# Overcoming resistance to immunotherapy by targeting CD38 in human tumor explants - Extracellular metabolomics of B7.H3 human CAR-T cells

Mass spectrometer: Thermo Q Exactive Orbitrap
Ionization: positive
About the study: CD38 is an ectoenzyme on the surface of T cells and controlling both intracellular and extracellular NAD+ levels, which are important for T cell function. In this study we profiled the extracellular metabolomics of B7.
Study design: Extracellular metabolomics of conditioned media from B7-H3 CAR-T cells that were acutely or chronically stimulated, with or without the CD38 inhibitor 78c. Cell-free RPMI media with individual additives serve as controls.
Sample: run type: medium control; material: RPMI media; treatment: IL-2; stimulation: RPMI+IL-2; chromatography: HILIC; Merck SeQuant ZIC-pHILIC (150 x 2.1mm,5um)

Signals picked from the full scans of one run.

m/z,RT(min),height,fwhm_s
190.119,8.44,3.6e5,9
187.144,8.44,3.0e5,70
159.077,8.44,2.9e5,16
247.058,8.44,2.5e5,8
256.093,8.46,2.0e6,10
258.110,8.46,9.0e5,13
127.050,8.46,8.9e5,12
698.664,8.46,5.5e5,22
252.108,8.46,4.7e5,13
226.082,8.46,4.1e5,39
221.113,8.46,2.6e5,9
287.081,8.46,2.4e5,9
448.110,8.46,2.4e5,9
160.061,8.48,1.8e6,10
327.109,8.48,7.1e5,10
379.102,8.48,4.3e5,8
343.139,8.48,2.4e5,7
211.019,8.50,5.0e5,7
164.092,8.50,4.1e5,10
333.060,8.50,3.8e5,7
365.065,8.50,3.6e5,6
349.091,8.52,1.7e6,8
298.094,8.52,1.3e6,8
86.060,8.52,9.7e5,14
155.045,8.52,9.1e5,12
220.082,8.52,7.6e5,17
303.049,8.52,6.6e5,6
348.095,8.52,4.4e5,7
297.098,8.52,4.2e5,6
194.095,8.52,4.1e5,8
115.076,8.52,3.6e5,16
279.065,8.52,3.4e5,10
181.009,8.52,3.1e5,6
263.000,8.52,3.0e5,9
453.065,8.52,2.8e5,8
269.100,8.52,2.7e5,18
175.085,8.52,2.6e5,10
100.039,8.52,2.5e5,9
317.091,8.52,2.3e5,9
122.085,8.54,2.8e6,5
354.084,8.54,2.6e6,6
262.129,8.54,2.4e6,8
114.066,8.54,2.3e6,5
147.077,8.54,2.3e6,9
112.087,8.54,2.1e6,5
165.055,8.54,2.0e6,5
344.135,8.54,1.8e6,10
309.128,8.54,1.7e6,5
405.190,8.54,1.7e6,30
260.113,8.54,1.7e6,5
70.065,8.54,1.5e6,5
129.066,8.54,1.5e6,11
326.089,8.54,1.4e6,7
228.196,8.54,1.1e6,68
143.045,8.54,1.1e6,8
133.032,8.54,1.0e6,5
280.139,8.54,9.6e5,5
123.044,8.54,9.2e5,5
277.103,8.54,9.0e5,13
126.066,8.54,8.7e5,5
166.071,8.54,8.5e5,14
294.155,8.54,8.4e5,13
172.061,8.54,7.6e5,14
331.044,8.54,7.3e5,6
250.092,8.54,7.2e5,15
188.071,8.54,7.1e5,5
168.069,8.54,6.4e5,6
290.123,8.54,6.3e5,33
130.098,8.54,6.1e5,10
203.103,8.54,6.1e5,10
209.004,8.54,6.1e5,13
303.119,8.54,5.9e5,10
326.124,8.54,5.0e5,3
287.135,8.54,4.9e5,13
171.077,8.54,4.8e5,22
231.098,8.54,4.8e5,28
170.081,8.54,4.8e5,13
205.097,8.54,4.7e5,5
140.071,8.54,4.3e5,16
193.134,8.54,4.2e5,15
195.088,8.54,4.1e5,12
187.225,8.54,4.0e5,100
102.091,8.54,3.7e5,8
112.051,8.54,3.7e5,16
312.111,8.54,3.6e5,9
325.093,8.54,3.5e5,7
291.119,8.54,3.3e5,15
260.124,8.54,3.3e5,15
226.180,8.54,3.1e5,15
262.092,8.54,3.1e5,22
301.035,8.54,3.1e5,8
225.124,8.54,2.8e5,22
337.172,8.54,2.6e5,14
313.176,8.54,2.4e5,45
158.081,8.56,1.9e6,13
189.087,8.56,1.3e6,14
235.093,8.56,1.3e6,8
275.087,8.56,1.1e6,8
377.086,8.56,9.8e5,9
233.063,8.56,8.9e5,10
325.052,8.56,8.5e5,7
158.154,8.56,7.0e5,58
216.087,8.56,6.6e5,9
207.098,8.56,6.1e5,14
333.093,8.56,4.8e5,8
201.087,8.56,4.7e5,16
218.066,8.56,4.6e5,20
142.050,8.56,4.6e5,13
228.098,8.56,4.1e5,13
190.071,8.56,4.0e5,9
160.024,8.56,3.9e5,9
218.102,8.56,3.8e5,9
338.342,8.56,3.5e5,16
209.056,8.56,3.4e5,7
338.125,8.56,3.1e5,7
275.124,8.56,3.0e5,9
126.895,8.56,3.0e5,9
472.184,8.56,2.7e5,8
195.099,8.56,2.6e5,10
228.087,8.56,2.5e5,10
200.092,8.56,2.4e5,10
276.196,8.56,2.3e5,33
347.076,8.58,2.8e6,6
393.118,8.58,1.8e6,6
372.131,8.58,1.2e6,7
388.162,8.58,1.1e6,8
375.071,8.58,9.6e5,7
363.050,8.58,9.5e5,6
202.071,8.58,8.4e5,14
148.061,8.58,8.3e5,29
186.076,8.58,7.2e5,16
346.079,8.58,6.7e5,6
392.121,8.58,5.0e5,5
497.092,8.58,5.0e5,6
190.144,8.58,4.3e5,9
164.056,8.58,3.8e5,13
129.055,8.58,3.6e5,20
387.166,8.58,3.6e5,5
213.094,8.58,3.5e5,17
165.076,8.58,3.5e5,9
195.062,8.58,3.4e5,10
353.125,8.58,3.4e5,5
124.897,8.58,3.3e5,9
278.087,8.58,3.2e5,21
200.056,8.58,3.1e5,10
248.076,8.58,3.0e5,11
146.045,8.58,3.0e5,13
190.083,8.58,2.9e5,6
371.135,8.58,2.9e5,8
192.051,8.58,2.7e5,14
258.061,8.58,2.6e5,8
285.058,8.58,2.6e5,8
215.066,8.58,2.5e5,9
304.101,8.58,2.5e5,11
147.065,8.58,2.4e5,7
288.119,8.58,2.4e5,11
370.115,8.60,2.8e6,8
307.066,8.60,2.2e6,15
341.124,8.60,2.0e6,6
495.078,8.60,1.5e6,5
407.076,8.60,1.4e6,6
286.140,8.60,1.2e6,13
306.030,8.60,9.5e5,6
494.080,8.60,8.1e5,5
245.066,8.60,7.9e5,13
323.000,8.60,7.5e5,6
289.055,8.60,6.9e5,18
382.152,8.60,6.9e5,7
446.094,8.60,6.6e5,6
258.045,8.60,6.1e5,10
470.168,8.60,5.5e5,7
406.079,8.60,3.8e5,6
432.131,8.60,3.2e5,5
261.061,8.60,3.2e5,12
445.098,8.60,2.9e5,6
210.098,8.60,2.6e5,8
329.048,8.60,2.4e5,7
204.087,8.62,1.4e6,14
489.124,8.62,1.1e6,7
369.119,8.62,7.0e5,8
474.089,8.62,6.0e5,5
380.048,8.62,5.1e5,8
473.093,8.62,2.7e5,5
209.045,8.62,2.6e5,12
231.050,8.62,2.3e5,6
490.121,8.64,2.2e6,7
319.077,8.64,2.1e6,12
246.061,8.64,1.0e6,7
227.055,8.64,6.1e5,13
716.025,8.64,2.5e5,12
171.046,8.64,2.4e5,9
720.019,8.64,2.3e5,13
368.136,8.65,8.0e5,13
333.099,8.65,7.0e5,10
315.088,8.65,6.2e5,13
248.113,8.65,5.1e5,12
574.196,8.65,5.0e5,10
346.125,8.65,4.6e5,17
147.040,8.65,4.2e5,9
255.067,8.65,3.4e5,13
412.143,8.65,3.1e5,10
573.200,8.65,2.9e5,8
351.159,8.71,1.8e6,11
178.087,8.71,1.4e6,31
191.103,8.71,1.2e6,13
299.135,8.71,8.7e5,13
351.109,8.71,2.9e5,8
350.126,8.71,2.7e5,8
242.077,8.71,2.3e5,7
208.082,8.73,7.6e5,9
97.029,8.73,6.2e5,29
352.105,8.73,4.5e5,8
184.134,8.73,2.3e5,7
554.057,8.75,7.6e5,11
242.284,8.75,7.2e5,18
142.086,8.75,4.6e5,20
339.048,8.75,2.6e5,9
285.047,8.77,2.1e6,17
287.044,8.77,1.6e6,16
404.157,8.77,2.7e5,10
219.134,8.79,2.3e6,10
318.130,8.79,2.2e6,10
707.076,8.79,1.9e6,18
127.039,8.79,1.4e6,17
256.093,8.79,8.6e5,14
181.038,8.79,7.0e5,16
109.029,8.79,4.4e5,15
143.034,8.79,4.2e5,15
397.045,8.79,3.8e5,7
551.063,8.79,3.2e5,6
145.050,8.81,2.0e6,14
450.048,8.81,1.5e6,13
160.043,8.81,9.4e5,18
603.066,8.81,8.2e5,10
189.985,8.81,7.5e5,6
383.116,8.81,7.4e5,8
172.072,8.81,6.2e5,6
289.041,8.81,5.9e5,11
550.063,8.81,5.2e5,11
292.103,8.83,2.0e6,9
85.029,8.83,1.5e6,18
283.050,8.83,1.5e6,15
495.063,8.83,1.5e6,15
200.165,8.83,1.4e6,15
304.046,8.83,1.1e6,13
658.067,8.83,9.5e5,14
138.066,8.83,9.3e5,14
200.067,8.83,4.7e5,6
79.006,8.83,4.4e5,11
442.060,8.85,2.3e6,15
393.051,8.85,2.2e6,16
332.095,8.85,2.1e6,8
144.102,8.85,2.1e6,15
342.044,8.85,2.0e6,17
93.045,8.85,1.9e6,11
104.136,8.85,1.9e6,15
446.160,8.85,1.9e6,10
107.066,8.85,1.6e6,9
84.045,8.85,1.5e6,9
488.179,8.85,1.3e6,16
552.061,8.85,1.3e6,9
660.064,8.85,9.7e5,11
609.058,8.85,8.7e5,11
389.057,8.85,8.4e5,18
174.998,8.85,7.4e5,7
79.007,8.85,5.9e5,15
100.112,8.85,5.6e5,15
280.049,8.85,5.2e5,5
79.450,8.85,5.1e5,10
236.998,8.85,4.9e5,9
139.098,8.86,2.4e6,8
166.087,8.86,2.2e6,29
177.044,8.86,2.1e6,17
179.041,8.86,2.0e6,14
391.054,8.86,2.0e6,16
111.069,8.86,1.9e6,14
503.052,8.86,1.9e6,18
95.060,8.86,1.8e6,11
82.053,8.86,1.5e6,15
86.097,8.86,1.4e6,13
721.056,8.86,1.4e6,17
104.101,8.86,1.4e6,9
140.082,8.86,1.3e6,9
200.041,8.86,1.2e6,6
395.048,8.86,1.1e6,17
607.061,8.86,1.1e6,14
78.067,8.86,9.8e5,11
104.114,8.86,9.4e5,11
163.098,8.86,9.1e5,10
662.061,8.86,8.5e5,10
137.046,8.86,8.5e5,28
121.063,8.86,7.8e5,10
115.050,8.86,7.0e5,16
184.074,8.86,6.6e5,11
117.075,8.86,6.4e5,14
79.451,8.86,6.2e5,11
79.228,8.86,6.1e5,11
79.229,8.86,6.0e5,15
445.163,8.86,5.5e5,9
308.115,8.86,5.4e5,8
291.160,8.88,2.9e6,7
139.050,8.88,1.1e6,15
582.273,8.88,9.7e5,19
184.097,8.88,9.5e5,15
194.081,8.88,6.2e5,16
367.066,8.88,6.0e5,15
98.060,8.88,5.3e5,11
198.113,8.88,4.5e5,8
117.082,8.88,4.3e5,10
112.087,8.90,2.4e6,11
156.128,8.90,2.1e6,16
233.077,8.90,1.8e6,7
156.098,8.90,1.7e6,6
156.027,8.90,1.7e6,14
187.070,8.90,1.6e6,10
156.056,8.90,1.5e6,8
156.087,8.90,1.4e6,17
263.146,8.90,1.3e6,10
194.033,8.90,9.9e5,9
204.098,8.90,8.8e5,7
336.087,8.90,8.3e5,10
156.059,8.90,8.0e5,10
266.109,8.90,7.0e5,16
156.094,8.90,6.6e5,10
91.736,8.90,5.1e5,13
132.083,8.92,2.7e6,15
156.068,8.92,2.7e6,16
132.117,8.92,1.9e6,14
132.054,8.92,1.5e6,9
179.037,8.92,8.1e5,15
220.118,8.92,6.6e5,13
489.184,8.92,6.5e5,14
72.056,8.92,4.7e5,14
80.050,8.92,3.5e5,16
202.108,8.94,1.4e6,14
87.079,8.94,4.1e5,6
132.057,8.96,1.8e6,11
81.045,8.96,9.5e5,24
319.118,8.96,6.7e5,6
280.092,8.98,9.1e5,10
136.076,8.98,5.7e5,17
111.044,8.98,5.7e5,10
320.115,9.00,1.9e6,13
132.106,9.00,1.6e6,15
190.119,9.00,9.9e5,10
196.097,9.00,9.3e5,14
194.118,9.00,4.2e5,17
196.064,9.02,2.3e6,16
499.182,9.02,9.1e5,11
124.040,9.02,4.0e5,10
497.179,9.02,4.0e5,8
215.103,9.02,3.2e5,11
406.080,9.04,1.7e6,14
393.060,9.04,7.0e5,6
225.087,9.04,5.2e5,11
371.134,9.04,5.1e5,9
565.136,9.04,4.2e5,7
457.171,9.04,3.6e5,6
365.105,9.04,3.6e5,8
142.050,9.04,3.2e5,9
318.080,9.04,2.9e5,10
241.130,9.04,2.9e5,8
377.086,9.06,2.9e6,9
273.108,9.06,2.3e6,11
372.131,9.06,2.0e6,10
184.108,9.06,1.1e6,14
127.039,9.06,1.1e6,9
296.098,9.06,1.0e6,13
458.168,9.06,8.5e5,10
230.096,9.06,6.6e5,14
187.225,9.06,4.0e5,11
122.085,9.06,2.8e5,9
202.098,9.06,2.6e5,11
177.095,9.07,2.8e6,14
148.043,9.07,2.0e6,10
758.218,9.07,1.3e6,11
174.076,9.07,1.1e6,15
376.090,9.07,6.5e5,9
166.098,9.07,5.8e5,21
382.152,9.07,4.9e5,10
950.820,9.07,4.8e5,7
199.101,9.07,3.9e5,9
188.067,9.09,1.1e6,8
469.080,9.09,8.1e5,14
675.139,9.09,8.0e5,11
204.087,9.09,6.8e5,19
409.113,9.09,4.9e5,10
321.035,9.09,4.4e5,8
196.107,9.09,3.9e5,7
602.190,9.09,3.9e5,8
548.200,9.09,3.8e5,6
247.129,9.09,3.3e5,6
160.043,9.09,3.0e5,7
234.097,9.09,2.4e5,8
244.079,9.11,2.5e6,7
759.214,9.11,2.4e6,14
163.060,9.11,9.5e5,15
221.063,9.11,7.7e5,7
166.071,9.11,7.2e5,7
383.116,9.11,6.1e5,9
